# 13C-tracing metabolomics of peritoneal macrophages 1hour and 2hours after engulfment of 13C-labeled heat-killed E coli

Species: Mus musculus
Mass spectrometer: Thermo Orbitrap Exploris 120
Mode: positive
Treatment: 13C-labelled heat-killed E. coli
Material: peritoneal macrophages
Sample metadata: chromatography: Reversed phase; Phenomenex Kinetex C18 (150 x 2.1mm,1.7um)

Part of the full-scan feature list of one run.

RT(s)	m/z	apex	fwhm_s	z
128	505.353	1.2e6	2	2
128	398.340	3.6e5	19	1
128	507.831	2.7e5	2	2
128	764.523	1.6e5	18	-
128	429.399	1.2e5	2	-
128	558.281	9.0e4	2	-
128	474.269	7.6e4	2	-
128	423.199	1.2e6	2	1
128	418.244	8.6e5	2	1
128	485.818	5.1e5	2	2
128	904.621	1.4e5	2	1
128	563.237	1.2e5	2	-
128	378.212	1.1e5	1	-
128	446.275	1.1e5	1	-
128	530.324	1.0e5	4	-
128	401.217	9.7e4	2	-
128	463.805	8.5e5	2	2
128	201.185	2.9e5	2	-
128	466.283	1.3e5	1	-
128	330.337	8.2e4	2	-
129	85.076	1.5e6	2	1
129	526.293	1.1e6	3	1
129	441.792	8.9e5	2	2
129	113.071	8.2e5	1	-
129	860.594	3.8e5	2	1
129	101.071	3.5e5	2	-
129	548.275	1.9e5	2	-
129	413.288	1.7e5	2	-
129	183.174	1.1e5	4	-
129	408.787	8.5e4	2	-
129	417.301	1.3e6	2	2
129	179.107	1.2e6	1	1
129	419.779	9.1e5	2	2
129	816.569	9.0e5	2	1
129	444.369	5.1e5	2	1
129	398.842	1.9e5	16	-
129	322.272	1.6e5	2	-
129	444.269	1.4e5	2	-
129	76.039	1.2e5	4	-
129	422.256	1.2e5	1	-
129	406.338	1.1e5	13	-
129	284.168	1.0e5	2	-
129	137.133	1.0e5	1	-
129	256.227	8.6e4	1	-
129	814.547	7.6e5	1	1
129	397.765	5.1e5	2	2
129	777.498	2.8e5	2	1
129	468.308	2.5e5	2	-
129	283.175	2.5e5	4	-
129	821.524	1.6e5	1	-
129	836.529	1.5e5	2	-
129	748.528	1.3e5	17	-
129	250.119	1.3e5	1	-
129	790.539	1.2e5	15	-
129	119.086	1.1e5	4	-
129	412.382	1.0e5	2	-
129	659.482	8.2e4	4	2
129	382.333	7.6e4	10	-
129	422.324	9.2e5	2	1
129	416.396	5.6e5	2	-
129	450.358	5.1e5	3	1
129	733.471	4.6e5	2	1
129	395.288	3.9e5	2	2
129	407.346	3.3e5	18	-
129	254.267	2.8e5	7	-
129	414.389	2.8e5	2	1
129	212.201	2.4e5	2	-
129	327.201	1.8e5	3	-
129	490.312	1.3e5	1	-
129	100.086	1.2e5	2	-
129	787.669	1.0e5	18	-
129	765.527	9.0e4	17	-
129	297.254	8.8e4	2	-
130	128.118	5.4e5	2	-
130	87.092	5.1e5	2	-
130	97.076	2.8e5	4	-
130	546.257	2.8e5	2	-
130	371.228	1.4e5	3	-
130	688.783	9.9e4	1	-
130	80.947	9.6e4	3	-
130	394.208	8.0e4	2	-
130	95.061	7.9e4	5	-
130	113.071	1.0e6	2	-
130	524.275	1.0e6	2	1
130	689.445	7.4e5	2	1
130	126.103	6.0e5	2	-
130	101.071	4.7e5	1	-
130	111.092	3.9e5	2	-
130	476.374	2.8e5	2	1
130	278.248	1.7e5	3	-
130	151.098	1.7e5	2	-
130	115.050	1.6e5	3	-
130	74.060	1.5e5	2	-
130	76.055	1.4e5	2	-
130	99.092	1.3e5	5	-
130	278.610	1.3e5	2	-
130	103.087	1.2e5	7	-
130	361.274	1.0e5	3	-
130	335.219	8.4e4	5	-
130	645.419	7.7e5	2	1
